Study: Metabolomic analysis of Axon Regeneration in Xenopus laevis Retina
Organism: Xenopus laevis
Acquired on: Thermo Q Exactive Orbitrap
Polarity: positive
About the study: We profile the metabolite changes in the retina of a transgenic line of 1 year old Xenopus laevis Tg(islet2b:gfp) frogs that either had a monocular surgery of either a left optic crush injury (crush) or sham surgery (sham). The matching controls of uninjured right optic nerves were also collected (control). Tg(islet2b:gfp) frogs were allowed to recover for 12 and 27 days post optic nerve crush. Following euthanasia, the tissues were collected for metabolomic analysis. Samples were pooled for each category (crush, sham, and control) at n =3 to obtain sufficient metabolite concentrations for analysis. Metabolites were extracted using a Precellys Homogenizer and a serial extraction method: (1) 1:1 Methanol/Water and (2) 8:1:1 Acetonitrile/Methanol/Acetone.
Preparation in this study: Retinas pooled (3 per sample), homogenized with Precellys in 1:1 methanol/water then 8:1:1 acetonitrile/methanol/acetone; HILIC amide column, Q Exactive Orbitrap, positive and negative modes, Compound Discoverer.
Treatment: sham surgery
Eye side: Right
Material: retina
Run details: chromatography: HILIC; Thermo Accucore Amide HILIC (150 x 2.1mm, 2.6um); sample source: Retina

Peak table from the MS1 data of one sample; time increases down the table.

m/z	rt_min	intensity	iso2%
551.3521	0.61	2.6e5	-
271.1507	0.61	2.6e5	-
141.1018	0.61	2.5e5	-
508.3196	0.61	2.5e5	-
197.2088	0.61	2.5e5	-
114.0662	0.61	2.5e5	-
301.0741	0.61	2.4e5	-
340.3926	0.61	2.4e5	-
128.1431	0.61	2.3e5	-
460.3099	0.61	2.3e5	-
242.2470	0.61	2.2e5	-
789.4281	0.61	2.2e5	-
116.1433	0.61	2.2e5	-
350.1655	0.61	2.2e5	-
87.7119	0.61	2.1e5	-
526.4297	0.61	2.0e5	-
91.0536	0.61	1.9e5	-
87.7093	0.61	1.9e5	-
417.2075	0.61	1.8e5	-
464.2936	0.61	1.8e5	-
303.1404	0.61	1.6e5	-
638.4003	0.61	1.6e5	-
182.1898	0.62	5.3e5	-
183.1618	0.62	2.9e5	-
326.2526	0.62	2.1e5	-
474.2899	0.62	1.7e5	-
186.1847	0.64	3.4e5	-
222.1693	0.64	2.2e5	-
172.1327	0.64	1.5e5	-
104.1094	0.67	5.5e5	-
108.0808	0.67	3.1e5	-
338.1485	0.67	2.7e5	-
283.1741	0.67	1.7e5	-
512.4138	0.67	1.6e5	-
87.7075	0.67	1.6e5	-
300.2006	0.83	1.9e6	-
233.2005	0.83	1.9e6	-
273.1662	0.83	1.9e6	-
75.1002	0.83	1.8e6	-
139.1226	0.83	1.7e6	-
620.4347	0.83	1.7e6	-
217.1040	0.83	1.7e6	-
488.3565	0.83	1.6e6	-
349.1820	0.83	1.5e6	-
261.1299	0.83	1.4e6	-
654.3956	0.83	1.4e6	-
203.1748	0.83	1.4e6	-
365.1559	0.83	1.4e6	-
522.3176	0.83	1.4e6	37
597.3378	0.83	1.4e6	-
95.0606	0.83	1.3e6	-
698.4217	0.83	1.3e6	25
346.3091	0.83	1.3e6	-
631.2988	0.83	1.2e6	-
69.0453	0.83	1.2e6	-
493.3118	0.83	1.2e6	-
553.3118	0.83	1.2e6	-
664.4608	0.83	1.2e6	-
125.1071	0.83	1.2e6	-
118.1226	0.83	1.2e6	-
277.1131	0.83	1.1e6	-
641.3639	0.83	1.1e6	-
132.1016	0.83	1.1e6	-
527.2728	0.83	1.1e6	-
318.2780	0.83	1.1e6	-
675.3249	0.83	1.0e6	-
543.2466	0.83	1.0e6	-
155.1440	0.83	1.0e6	-
326.3769	0.83	1.0e6	-
476.3049	0.83	1.0e6	-
393.2080	0.83	1.0e6	-
537.3379	0.83	1.0e6	-
409.1820	0.83	9.9e5	-
587.2728	0.83	9.8e5	-
331.2079	0.83	9.6e5	-
228.2679	0.83	9.5e5	-
337.1451	0.83	9.4e5	-
449.2857	0.83	9.1e5	-
116.1069	0.83	8.9e5	-
81.0451	0.83	8.9e5	-
444.3303	0.83	8.8e5	-
453.2082	0.83	8.8e5	-
509.2857	0.83	8.6e5	-
321.1299	0.83	8.4e5	-
472.3616	0.83	8.3e5	-
313.1973	0.83	8.2e5	-
328.2318	0.83	8.2e5	-
121.0161	0.83	8.1e5	-
296.2937	0.83	8.0e5	-
571.2988	0.83	7.7e5	-
708.4869	0.83	7.7e5	-
312.2885	0.83	7.4e5	-
342.3354	0.83	7.3e5	-
483.2467	0.83	7.2e5	-
685.3901	0.83	7.2e5	-
581.3639	0.83	7.2e5	-
115.1229	0.83	7.0e5	-
719.3509	0.83	6.8e5	-
270.2782	0.83	6.7e5	-
368.4238	0.83	6.4e5	-
372.2579	0.83	6.4e5	-
366.2910	0.83	6.4e5	-
478.2914	0.83	6.3e5	-
153.1382	0.83	6.3e5	-
144.9817	0.83	6.0e5	-
437.2341	0.83	6.0e5	-
285.3270	0.83	5.9e5	-
111.0917	0.83	5.9e5	-
277.1040	0.83	5.9e5	-
742.4478	0.83	5.9e5	-
141.1382	0.83	5.8e5	-
786.4738	0.83	5.8e5	-
212.1486	0.83	5.7e5	-
330.3142	0.83	5.6e5	-
348.3248	0.83	5.5e5	-
123.0789	0.83	5.4e5	-
100.1122	0.83	5.3e5	-
130.1588	0.83	5.3e5	-
516.3876	0.83	5.2e5	-
729.4158	0.83	5.1e5	-
215.1247	0.83	5.1e5	-
308.2421	0.83	5.1e5	-
615.3249	0.83	5.1e5	-
520.3308	0.83	5.0e5	-
182.1898	0.83	4.9e5	-
371.0910	0.83	4.9e5	-
242.2834	0.83	4.7e5	-
81.9882	0.83	4.6e5	-
314.3042	0.83	4.6e5	-
94.0653	0.83	4.6e5	-
160.1327	0.83	4.5e5	-
550.3483	0.83	4.3e5	-
481.2603	0.83	4.1e5	-
752.5126	0.83	4.0e5	-
507.3263	0.83	3.9e5	-
545.2439	0.83	3.9e5	-
208.1173	0.83	3.8e5	-
416.2837	0.83	3.8e5	-
462.2962	0.83	3.7e5	-
338.2596	0.83	3.7e5	-
625.3899	0.83	3.7e5	-
405.2596	0.83	3.6e5	-
132.0029	0.83	3.6e5	-
659.3509	0.83	3.4e5	-
313.3201	0.83	3.3e5	-
560.4137	0.83	3.1e5	-
91.0544	0.83	3.0e5	-
71.0820	0.83	3.0e5	-
439.2206	0.83	2.9e5	-
703.3765	0.83	2.8e5	-
594.3747	0.83	2.7e5	-
251.1844	0.83	2.7e5	-
106.0652	0.83	2.6e5	-
114.1277	0.83	2.6e5	-
183.1617	0.83	2.5e5	-
485.2437	0.83	2.1e5	-
508.3196	0.83	2.1e5	-
747.4025	0.83	2.0e5	-
90.0916	0.83	1.9e5	-
71.0736	0.83	1.9e5	-
482.4035	0.83	1.8e5	-
158.1535	0.83	1.8e5	-
114.0662	0.83	1.7e5	-
460.3097	0.83	1.7e5	-
87.7070	0.83	1.6e5	-
556.4399	0.83	1.6e5	-
570.4553	0.83	1.5e5	-
87.7083	0.83	1.5e5	-
87.7059	0.88	2.0e5	-
91.8626	0.88	1.6e5	-
87.7092	0.88	1.6e5	-
587.2731	1.02	1.9e6	34
493.3121	1.02	1.9e6	-
155.1441	1.02	1.8e6	-
664.4612	1.02	1.8e6	-
111.0918	1.02	1.8e6	-
123.0790	1.02	1.8e6	-
365.1563	1.02	1.8e6	-
393.2082	1.02	1.8e6	-
318.2783	1.02	1.7e6	-
328.2320	1.02	1.7e6	-
196.2055	1.02	1.7e6	-
277.1133	1.02	1.7e6	-
553.3121	1.02	1.7e6	-
409.1823	1.02	1.6e6	-
144.9818	1.02	1.6e6	-
313.1975	1.02	1.6e6	-
296.2939	1.02	1.6e6	-
476.3052	1.02	1.6e6	-
331.2081	1.02	1.6e6	-
478.2917	1.02	1.5e6	31
444.3306	1.02	1.5e6	-
698.4222	1.02	1.5e6	27
631.2994	1.02	1.5e6	47
342.3358	1.02	1.4e6	-
641.3645	1.02	1.4e6	-
321.1301	1.02	1.4e6	-
675.3256	1.02	1.4e6	40
94.0655	1.02	1.4e6	-
89.1158	1.02	1.4e6	-
